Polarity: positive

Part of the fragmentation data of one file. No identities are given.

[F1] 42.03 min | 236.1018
(219.0848 906)
(236.1018 1000)
